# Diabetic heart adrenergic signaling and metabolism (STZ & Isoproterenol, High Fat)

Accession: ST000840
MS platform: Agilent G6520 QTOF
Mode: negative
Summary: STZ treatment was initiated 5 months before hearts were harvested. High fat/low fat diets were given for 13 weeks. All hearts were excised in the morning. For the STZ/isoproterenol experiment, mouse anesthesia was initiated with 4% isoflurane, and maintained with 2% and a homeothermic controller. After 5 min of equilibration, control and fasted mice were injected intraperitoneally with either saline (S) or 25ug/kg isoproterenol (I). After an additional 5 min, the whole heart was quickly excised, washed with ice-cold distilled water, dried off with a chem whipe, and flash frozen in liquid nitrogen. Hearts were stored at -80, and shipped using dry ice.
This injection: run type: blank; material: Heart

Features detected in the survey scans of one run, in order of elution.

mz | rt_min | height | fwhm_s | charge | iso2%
553.261 | 2.37 | 1.3e3 | 10 | - | -
701.346 | 2.37 | 1.3e3 | 6 | - | -
569.270 | 2.37 | 1.3e3 | 5 | - | -
727.556 | 2.37 | 1.2e3 | 12 | - | -
118.904 | 2.37 | 1.2e3 | 4 | - | -
735.355 | 2.37 | 1.2e3 | 16 | - | -
765.372 | 2.37 | 1.2e3 | 7 | - | -
731.372 | 2.37 | 1.2e3 | 9 | - | -
797.653 | 2.37 | 1.1e3 | 11 | - | -
783.368 | 2.37 | 1.1e3 | 4 | - | -
809.382 | 2.37 | 1.1e3 | 16 | - | -
781.373 | 2.37 | 1.1e3 | 4 | - | -
791.396 | 2.37 | 1.0e3 | 7 | - | -
771.373 | 2.37 | 1.0e3 | 4 | - | -
805.410 | 2.37 | 8.7e2 | 5 | - | -
789.401 | 2.37 | 8.2e2 | 4 | - | -
57.035 | 2.37 | 8.1e2 | 8 | - | -
871.414 | 2.37 | 7.8e2 | 6 | - | -
643.327 | 2.38 | 1.3e3 | 13 | - | -
763.379 | 2.38 | 1.3e3 | 6 | - | -
761.376 | 2.38 | 1.3e3 | 5 | - | -
725.510 | 2.38 | 1.2e3 | 13 | - | -
801.381 | 2.38 | 1.2e3 | 5 | - | -
155.071 | 2.38 | 1.1e3 | 9 | - | -
242.178 | 2.38 | 1.0e3 | 10 | - | -
703.344 | 2.38 | 9.9e2 | 7 | - | -
136.933 | 2.38 | 9.5e2 | 57 | - | -
699.351 | 2.38 | 8.5e2 | 6 | - | -
466.135 | 2.40 | 1.1e3 | 7 | - | -
338.334 | 2.42 | 1.2e3 | 18 | - | -
581.958 | 2.42 | 1.2e3 | 12 | - | -
146.028 | 2.42 | 1.1e3 | 19 | - | -
330.918 | 2.43 | 7.7e2 | 11 | - | -
846.658 | 2.45 | 7.7e2 | 4 | - | -
336.489 | 2.45 | 7.3e2 | 8 | - | -
603.965 | 2.45 | 6.1e2 | 13 | - | -
530.971 | 2.45 | 6.1e2 | 6 | - | -
248.972 | 2.47 | 1.1e3 | 15 | - | -
227.198 | 2.50 | 6.1e2 | 11 | - | -
197.808 | 2.52 | 1.2e3 | 50 | - | -
242.174 | 2.52 | 6.8e2 | 8 | - | -
280.987 | 2.52 | 6.5e2 | 8 | - | -
316.877 | 2.52 | 6.2e2 | 9 | - | -
171.138 | 2.52 | 6.2e2 | 97 | - | -
325.029 | 2.52 | 5.9e2 | 8 | - | -
844.945 | 2.53 | 1.2e3 | 8 | - | -
121.031 | 2.53 | 6.7e2 | 9 | - | -
480.968 | 2.53 | 6.6e2 | 12 | - | -
894.947 | 2.55 | 1.0e3 | 14 | - | -
700.565 | 2.55 | 7.1e2 | 44 | - | -
199.804 | 2.55 | 6.4e2 | 47 | - | -
894.939 | 2.57 | 1.2e3 | 14 | - | -
530.965 | 2.57 | 8.1e2 | 13 | - | -
944.936 | 2.57 | 7.6e2 | 13 | - | -
160.842 | 2.57 | 6.7e2 | 19 | - | -
730.952 | 2.57 | 6.1e2 | 20 | - | -
780.948 | 2.57 | 6.0e2 | 14 | - | -
745.933 | 2.57 | 5.5e2 | 11 | - | -
744.953 | 2.58 | 8.6e2 | 25 | - | -
630.961 | 2.58 | 5.7e2 | 10 | - | -
694.957 | 2.60 | 7.7e2 | 14 | - | -
312.911 | 2.60 | 5.6e2 | 17 | - | -
822.609 | 2.62 | 7.9e2 | 26 | - | -
180.992 | 2.62 | 5.6e2 | 8 | - | -
889.957 | 2.62 | 5.5e2 | 4 | - | -
444.130 | 2.62 | 5.4e2 | 17 | - | -
162.839 | 2.63 | 7.4e2 | 17 | - | -
174.955 | 2.63 | 5.8e2 | 12 | - | -
480.975 | 2.65 | 9.3e2 | 11 | - | -
111.001 | 2.65 | 8.5e2 | 39 | - | -
208.073 | 2.67 | 1.0e3 | 11 | - | -
430.976 | 2.67 | 8.8e2 | 22 | - | -
846.649 | 2.68 | 8.0e2 | 11 | - | -
232.926 | 2.68 | 7.6e2 | 8 | - | -
603.957 | 2.70 | 6.8e2 | 13 | - | -
209.070 | 2.70 | 5.4e2 | 32 | - | -
176.983 | 2.71 | 6.4e2 | 39 | - | -
325.188 | 2.71 | 5.6e2 | 6 | - | -
265.150 | 2.73 | 9.4e2 | 11 | - | -
280.982 | 2.73 | 9.0e2 | 15 | - | -
332.269 | 2.75 | 6.5e2 | 7 | - | -
719.149 | 2.76 | 7.7e2 | 12 | - | -
426.360 | 2.76 | 5.9e2 | 17 | - | -
828.987 | 2.78 | 5.8e2 | 32 | - | -
227.201 | 2.80 | 6.3e2 | 11 | - | -
850.652 | 2.81 | 1.0e3 | 58 | - | -
198.956 | 2.81 | 8.1e2 | 45 | - | -
721.147 | 2.81 | 5.9e2 | 12 | - | -
864.573 | 2.83 | 1.0e3 | 46 | - | -
257.925 | 2.83 | 7.5e2 | 24 | - | -
701.534 | 2.83 | 6.5e2 | 19 | - | -
173.959 | 2.85 | 5.4e2 | 11 | - | -
239.061 | 2.86 | 6.6e2 | 22 | - | -
230.987 | 2.88 | 8.5e2 | 47 | - | -
407.154 | 2.90 | 6.2e2 | 13 | - | -
794.947 | 2.90 | 5.8e2 | 9 | - | -
720.150 | 2.90 | 5.5e2 | 18 | - | -
444.135 | 2.91 | 7.0e2 | 20 | - | -
193.053 | 2.91 | 5.9e2 | 12 | - | -
177.042 | 2.91 | 5.5e2 | 30 | - | -
822.623 | 2.93 | 7.5e2 | 5 | - | -
180.991 | 2.93 | 7.3e2 | 20 | - | -
480.971 | 2.93 | 6.4e2 | 25 | - | -
247.045 | 2.95 | 1.1e3 | 34 | - | -
599.231 | 2.95 | 7.0e2 | 24 | - | -
330.919 | 2.95 | 6.4e2 | 8 | - | -
797.652 | 2.95 | 5.5e2 | 39 | 1 | -
280.982 | 2.96 | 7.7e2 | 11 | - | -
226.182 | 2.96 | 7.2e2 | 15 | - | -
534.346 | 2.96 | 6.8e2 | 8 | - | -
162.840 | 2.96 | 6.4e2 | 32 | - | -
195.906 | 2.96 | 6.1e2 | 9 | - | -
984.994 | 2.98 | 6.0e2 | 51 | - | -
822.614 | 3.00 | 7.0e2 | 4 | - | -
291.094 | 3.01 | 5.6e2 | 23 | - | -
728.585 | 3.03 | 8.0e2 | 65 | - | -
227.199 | 3.03 | 7.8e2 | 15 | - | -
325.028 | 3.03 | 7.1e2 | 23 | - | -
430.978 | 3.03 | 6.9e2 | 21 | - | -
479.185 | 3.05 | 9.8e2 | 11 | - | -
256.236 | 3.05 | 8.3e2 | 51 | - | -
481.191 | 3.05 | 6.2e2 | 9 | - | -
233.001 | 3.06 | 1.1e3 | 24 | - | -
465.140 | 3.06 | 9.4e2 | 35 | - | -
221.084 | 3.06 | 7.1e2 | 8 | - | -
364.359 | 3.08 | 1.3e3 | 29 | - | -
477.324 | 3.08 | 1.2e3 | 11 | - | -
338.342 | 3.08 | 8.0e2 | 28 | - | -
701.524 | 3.08 | 7.9e2 | 7 | - | -
208.074 | 3.10 | 1.1e3 | 12 | - | -
321.212 | 3.10 | 9.5e2 | 6 | - | -
559.469 | 3.10 | 5.5e2 | 18 | - | -
330.920 | 3.10 | 5.5e2 | 20 | - | -
218.986 | 3.11 | 9.7e2 | 9 | - | -
346.975 | 3.11 | 9.2e2 | 8 | - | -
249.033 | 3.11 | 7.7e2 | 5 | - | -
208.934 | 3.11 | 7.6e2 | 54 | - | -
275.106 | 3.11 | 6.9e2 | 14 | - | -
464.272 | 3.11 | 6.8e2 | 10 | - | -
844.625 | 3.11 | 6.2e2 | 22 | - | -
332.269 | 3.11 | 6.0e2 | 28 | - | -
265.028 | 3.11 | 5.8e2 | 23 | - | -
152.940 | 3.11 | 5.5e2 | 44 | - | -
239.057 | 3.11 | 5.4e2 | 17 | - | -
469.284 | 3.13 | 1.3e3 | 8 | - | -
513.308 | 3.13 | 7.9e2 | 10 | - | -
499.296 | 3.15 | 8.8e2 | 10 | - | -
380.978 | 3.15 | 8.3e2 | 26 | - | -
483.296 | 3.15 | 8.0e2 | 9 | - | -
409.225 | 3.15 | 7.6e2 | 8 | - | -
233.000 | 3.18 | 8.4e2 | 5 | - | -
316.881 | 3.18 | 5.7e2 | 26 | - | -
455.268 | 3.20 | 1.3e3 | 10 | - | -
223.029 | 3.20 | 1.2e3 | 49 | - | -
1015.992 | 3.20 | 6.6e2 | 106 | - | -
177.040 | 3.20 | 6.2e2 | 10 | - | -
822.616 | 3.20 | 5.8e2 | 17 | - | -
441.250 | 3.21 | 1.4e3 | 12 | - | -
377.236 | 3.21 | 9.8e2 | 11 | - | -
442.258 | 3.21 | 7.1e2 | 10 | - | -
226.181 | 3.21 | 6.6e2 | 10 | - | -
875.686 | 3.21 | 6.5e2 | 45 | 1 | -
824.981 | 3.21 | 5.9e2 | 46 | - | -
259.924 | 3.21 | 5.7e2 | 8 | - | -
233.046 | 3.23 | 9.7e2 | 16 | - | -
193.058 | 3.23 | 6.5e2 | 10 | - | -
529.301 | 3.23 | 6.1e2 | 10 | - | -
485.277 | 3.25 | 1.1e3 | 9 | - | -
208.071 | 3.25 | 1.1e3 | 30 | - | -
298.049 | 3.25 | 9.3e2 | 32 | - | -
636.211 | 3.25 | 6.1e2 | 74 | - | -
371.067 | 3.26 | 1.2e3 | 26 | - | -
637.211 | 3.26 | 6.4e2 | 23 | - | -
874.684 | 3.30 | 9.2e2 | 33 | - | -
208.936 | 3.30 | 7.7e2 | 10 | - | -
180.991 | 3.30 | 5.6e2 | 15 | - | -
406.962 | 3.31 | 9.1e2 | 9 | - | -
174.059 | 3.31 | 5.5e2 | 29 | - | -
281.250 | 3.33 | 8.8e2 | 32 | - | -
691.975 | 3.33 | 8.3e2 | 57 | - | -
111.001 | 3.33 | 7.3e2 | 43 | - | -
232.923 | 3.35 | 1.2e3 | 45 | - | -
280.986 | 3.35 | 1.0e3 | 11 | - | -
136.937 | 3.35 | 8.6e2 | 6 | - | -
130.994 | 3.35 | 7.2e2 | 70 | - | -
233.042 | 3.35 | 6.0e2 | 34 | - | -
249.034 | 3.36 | 6.8e2 | 12 | - | -
753.576 | 3.36 | 5.4e2 | 30 | 1 | -
443.135 | 3.38 | 1.3e3 | 7 | - | -
392.291 | 3.38 | 1.0e3 | 61 | - | -
257.922 | 3.38 | 6.1e2 | 15 | - | -
193.053 | 3.38 | 6.1e2 | 5 | - | -
329.286 | 3.38 | 5.5e2 | 31 | - | -
432.279 | 3.39 | 1.2e3 | 10 | - | -
383.142 | 3.39 | 7.2e2 | 8 | - | -
195.809 | 3.39 | 5.5e2 | 15 | - | -
938.994 | 3.41 | 9.8e2 | 188 | - | -
227.201 | 3.43 | 9.0e2 | 41 | - | -
700.566 | 3.43 | 6.4e2 | 9 | - | -
367.246 | 3.44 | 7.5e2 | 19 | - | -
176.983 | 3.44 | 7.5e2 | 31 | - | -
232.922 | 3.46 | 9.4e2 | 18 | - | -
197.808 | 3.48 | 7.2e2 | 41 | - | -
177.039 | 3.48 | 6.4e2 | 11 | - | -
369.130 | 3.49 | 1.2e3 | 9 | - | -
1159.991 | 3.49 | 1.2e3 | 444 | - | -
991.952 | 3.49 | 9.8e2 | 233 | - | -
249.038 | 3.51 | 7.2e2 | 31 | - | -
828.992 | 3.54 | 6.3e2 | 42 | - | -
157.123 | 3.56 | 9.1e2 | 37 | - | -
160.845 | 3.56 | 5.9e2 | 10 | - | -
195.810 | 3.58 | 6.1e2 | 12 | - | -
199.805 | 3.58 | 5.9e2 | 20 | - | -
505.355 | 3.59 | 8.4e2 | 15 | - | -
323.113 | 3.59 | 7.6e2 | 11 | - | -
823.621 | 3.59 | 7.2e2 | 17 | - | -
808.633 | 3.59 | 5.6e2 | 14 | - | -
615.895 | 3.61 | 5.5e2 | 17 | - | -
136.935 | 3.63 | 1.1e3 | 31 | - | -
549.317 | 3.63 | 8.3e2 | 13 | - | -
725.513 | 3.63 | 6.7e2 | 56 | - | -
844.947 | 3.63 | 6.4e2 | 23 | - | -
380.975 | 3.64 | 7.1e2 | 27 | - | -
323.169 | 3.64 | 6.2e2 | 7 | - | -
230.988 | 3.66 | 8.2e2 | 13 | - | -
820.598 | 3.66 | 5.4e2 | 15 | - | -
444.137 | 3.68 | 5.7e2 | 37 | - | -
208.936 | 3.69 | 7.2e2 | 18 | - | -
728.584 | 3.69 | 6.6e2 | 35 | - | -
864.576 | 3.69 | 5.9e2 | 18 | - | -
283.139 | 3.71 | 7.0e2 | 9 | - | -
257.925 | 3.71 | 7.0e2 | 47 | - | -
309.159 | 3.71 | 5.6e2 | 13 | - | -
275.106 | 3.73 | 8.2e2 | 21 | - | -
232.925 | 3.76 | 8.6e2 | 12 | - | -
269.246 | 3.76 | 5.9e2 | 19 | - | -
808.646 | 3.78 | 5.5e2 | 7 | - | -
874.687 | 3.79 | 8.1e2 | 19 | - | -
828.993 | 3.79 | 6.3e2 | 44 | - | -
381.338 | 3.79 | 6.2e2 | 13 | - | -
233.001 | 3.81 | 1.0e3 | 46 | - | -
316.879 | 3.83 | 6.2e2 | 32 | - | -
168.992 | 3.84 | 6.9e2 | 8 | - | -
209.072 | 3.84 | 6.9e2 | 25 | - | -
325.030 | 3.86 | 1.1e3 | 38 | - | -
822.601 | 3.86 | 6.0e2 | 10 | - | -
613.900 | 3.86 | 6.0e2 | 73 | - | -
197.806 | 3.86 | 5.6e2 | 16 | - | -
265.031 | 3.86 | 5.4e2 | 11 | - | -
850.659 | 3.88 | 9.4e2 | 9 | 1 | -
176.984 | 3.88 | 5.9e2 | 19 | - | -
263.008 | 3.88 | 5.8e2 | 10 | - | -
208.071 | 3.89 | 1.2e3 | 64 | - | -
180.992 | 3.89 | 7.9e2 | 13 | - | -
98.952 | 3.89 | 5.4e2 | 26 | - | -
130.088 | 3.91 | 1.2e3 | 49 | - | -
242.961 | 3.91 | 5.3e2 | 8 | - | -
146.028 | 3.93 | 1.2e3 | 102 | - | -
157.120 | 3.93 | 9.8e2 | 4 | - | -
850.653 | 3.93 | 8.1e2 | 18 | 1 | -
241.214 | 3.93 | 6.4e2 | 12 | - | -
327.032 | 3.93 | 6.0e2 | 9 | - | -
860.677 | 3.93 | 5.9e2 | 18 | - | -
702.516 | 3.93 | 5.5e2 | 11 | - | -
389.306 | 3.94 | 8.1e2 | 106 | - | -
259.923 | 3.94 | 5.4e2 | 12 | - | -
711.937 | 3.98 | 7.9e2 | 8 | - | -
257.925 | 3.98 | 7.6e2 | 6 | - | -
329.290 | 3.98 | 6.3e2 | 5 | - | -
212.080 | 3.98 | 5.9e2 | 5 | - | -
430.975 | 3.98 | 5.9e2 | 18 | - | -
884.638 | 3.98 | 5.4e2 | 8 | - | -
701.527 | 3.99 | 7.3e2 | 30 | - | -
325.179 | 3.99 | 5.5e2 | 10 | - | -
290.065 | 3.99 | 5.4e2 | 9 | - | -
325.302 | 4.01 | 8.4e2 | 5 | - | -
336.328 | 4.01 | 7.3e2 | 28 | - | -
371.065 | 4.04 | 6.8e2 | 7 | - | -
829.282 | 4.04 | 6.7e2 | 20 | - | -
330.980 | 4.04 | 5.4e2 | 11 | - | -
330.919 | 4.06 | 9.7e2 | 23 | - | -
275.108 | 4.06 | 8.9e2 | 16 | - | -
241.059 | 4.07 | 1.0e3 | 17 | - | -
368.250 | 4.07 | 9.0e2 | 32 | - | -
823.628 | 4.07 | 6.6e2 | 24 | - | -
225.026 | 4.09 | 1.1e3 | 30 | - | -
369.244 | 4.09 | 9.3e2 | 14 | - | -
725.514 | 4.09 | 8.0e2 | 68 | - | -
679.544 | 4.09 | 6.4e2 | 26 | - | -
198.954 | 4.11 | 8.3e2 | 44 | - | -
194.911 | 4.12 | 1.1e3 | 9 | - | -
261.058 | 4.12 | 8.7e2 | 22 | - | -
177.041 | 4.12 | 8.5e2 | 58 | - | -
727.569 | 4.12 | 5.5e2 | 9 | - | -
359.113 | 4.12 | 5.5e2 | 13 | - | -
232.925 | 4.14 | 1.2e3 | 19 | - | -
677.546 | 4.14 | 9.7e2 | 52 | - | -
369.248 | 4.14 | 9.2e2 | 5 | - | -
862.657 | 4.14 | 8.1e2 | 29 | - | -
799.164 | 4.14 | 6.3e2 | 22 | - | -
135.894 | 4.14 | 6.0e2 | 46 | - | -
714.572 | 4.14 | 5.4e2 | 10 | 1 | -
116.959 | 4.16 | 1.2e3 | 11 | - | -
208.935 | 4.16 | 1.0e3 | 47 | - | -
752.557 | 4.16 | 9.4e2 | 7 | 1 | -
279.230 | 4.16 | 7.8e2 | 7 | - | -
353.309 | 4.16 | 7.2e2 | 21 | - | -
282.252 | 4.16 | 6.7e2 | 20 | - | -
829.288 | 4.16 | 6.5e2 | 39 | - | -
393.284 | 4.16 | 5.8e2 | 21 | - | -
232.923 | 4.17 | 9.8e2 | 22 | - | -
226.181 | 4.17 | 9.4e2 | 38 | - | -
241.105 | 4.17 | 8.0e2 | 18 | - | -
299.038 | 4.17 | 6.3e2 | 10 | - | -
289.060 | 4.19 | 1.2e3 | 43 | - | -
166.042 | 4.19 | 1.1e3 | 25 | - | -
874.677 | 4.19 | 6.1e2 | 40 | - | -
329.094 | 4.19 | 5.6e2 | 8 | - | -
91.022 | 4.19 | 5.6e2 | 14 | - | -
809.658 | 4.19 | 5.6e2 | 25 | - | -
330.921 | 4.21 | 9.5e2 | 28 | - | -
744.555 | 4.21 | 8.5e2 | 23 | - | -
677.552 | 4.21 | 8.5e2 | 7 | 1 | -
873.685 | 4.21 | 8.1e2 | 48 | - | -
329.286 | 4.21 | 6.9e2 | 49 | - | -
117.172 | 4.22 | 1.2e3 | 10 | - | -
116.954 | 4.22 | 1.1e3 | 8 | - | -
198.955 | 4.24 | 1.1e3 | 10 | - | -
392.294 | 4.24 | 9.9e2 | 28 | - | -
233.040 | 4.24 | 7.1e2 | 12 | - | -
295.259 | 4.24 | 7.0e2 | 12 | - | -
279.234 | 4.24 | 6.1e2 | 30 | - | -
295.124 | 4.24 | 5.9e2 | 46 | - | -
171.136 | 4.24 | 5.4e2 | 15 | - | -
316.063 | 4.24 | 5.4e2 | 28 | - | -
369.243 | 4.26 | 1.2e3 | 29 | - | -
701.518 | 4.26 | 9.9e2 | 42 | - | -
479.178 | 4.26 | 7.5e2 | 47 | - | -
379.254 | 4.26 | 6.4e2 | 13 | - | -
167.039 | 4.26 | 6.2e2 | 21 | - | -
193.055 | 4.27 | 9.4e2 | 22 | - | -
171.138 | 4.27 | 7.3e2 | 20 | - | -
290.064 | 4.27 | 5.8e2 | 32 | - | -
345.088 | 4.29 | 1.1e3 | 16 | - | -
241.057 | 4.29 | 1.1e3 | 14 | - | -
837.640 | 4.29 | 6.6e2 | 32 | - | -
150.886 | 4.29 | 5.7e2 | 63 | - | -
297.047 | 4.31 | 1.3e3 | 32 | - | -
293.179 | 4.31 | 9.5e2 | 19 | - | -
863.662 | 4.31 | 6.0e2 | 10 | - | -
270.800 | 4.31 | 5.7e2 | 14 | - | -
253.217 | 4.32 | 9.9e2 | 17 | - | -
274.052 | 4.32 | 9.4e2 | 46 | - | -
679.554 | 4.32 | 6.2e2 | 13 | - | -
150.889 | 4.32 | 6.1e2 | 7 | - | -
422.320 | 4.32 | 6.0e2 | 8 | - | -
399.053 | 4.32 | 5.9e2 | 23 | - | -
819.624 | 4.34 | 1.3e3 | 14 | - | -
407.157 | 4.34 | 1.1e3 | 46 | - | -
1176.233 | 4.34 | 5.9e2 | 12 | - | -
167.035 | 4.34 | 5.4e2 | 10 | - | -
1038.075 | 4.36 | 9.3e2 | 49 | - | -
138.017 | 4.36 | 7.0e2 | 9 | - | -
345.093 | 4.37 | 1.1e3 | 19 | - | -
328.147 | 4.37 | 1.1e3 | 43 | - | -
291.095 | 4.37 | 5.8e2 | 8 | - | -
257.925 | 4.39 | 1.1e3 | 35 | - | -
313.235 | 4.39 | 8.2e2 | 12 | - | -
157.120 | 4.39 | 8.0e2 | 21 | - | -
295.129 | 4.39 | 6.5e2 | 11 | - | -
655.504 | 4.39 | 6.3e2 | 38 | - | -
351.225 | 4.39 | 6.3e2 | 9 | - | -
351.219 | 4.41 | 6.7e2 | 10 | - | -
877.947 | 4.41 | 6.0e2 | 115 | - | -
114.057 | 4.41 | 5.5e2 | 9 | - | -
668.575 | 4.41 | 5.4e2 | 34 | - | -
465.136 | 4.42 | 1.3e3 | 7 | - | -
92.929 | 4.42 | 1.3e3 | 52 | - | -
256.134 | 4.42 | 1.0e3 | 33 | - | -
297.045 | 4.42 | 1.0e3 | 12 | - | -
862.660 | 4.42 | 8.8e2 | 42 | - | -
332.270 | 4.42 | 8.1e2 | 52 | - | -
380.906 | 4.42 | 7.9e2 | 48 | - | -
466.130 | 4.42 | 6.2e2 | 24 | - | -
336.898 | 4.42 | 5.5e2 | 9 | - | -
330.972 | 4.42 | 5.3e2 | 20 | - | -
312.908 | 4.44 | 1.3e3 | 48 | - | -
327.028 | 4.44 | 9.6e2 | 47 | - | -
312.297 | 4.44 | 8.3e2 | 18 | - | -
368.246 | 4.44 | 7.6e2 | 28 | - | -
395.286 | 4.44 | 7.1e2 | 11 | - | -
259.922 | 4.44 | 7.0e2 | 42 | - | -
268.801 | 4.44 | 6.5e2 | 28 | - | -
342.158 | 4.44 | 6.5e2 | 45 | - | -
314.904 | 4.44 | 5.8e2 | 27 | - | -
117.172 | 4.46 | 1.1e3 | 13 | - | -
328.141 | 4.46 | 9.8e2 | 8 | - | -
372.066 | 4.46 | 6.1e2 | 11 | - | -
345.088 | 4.47 | 1.0e3 | 23 | - | -
521.109 | 4.47 | 1.0e3 | 53 | - | -
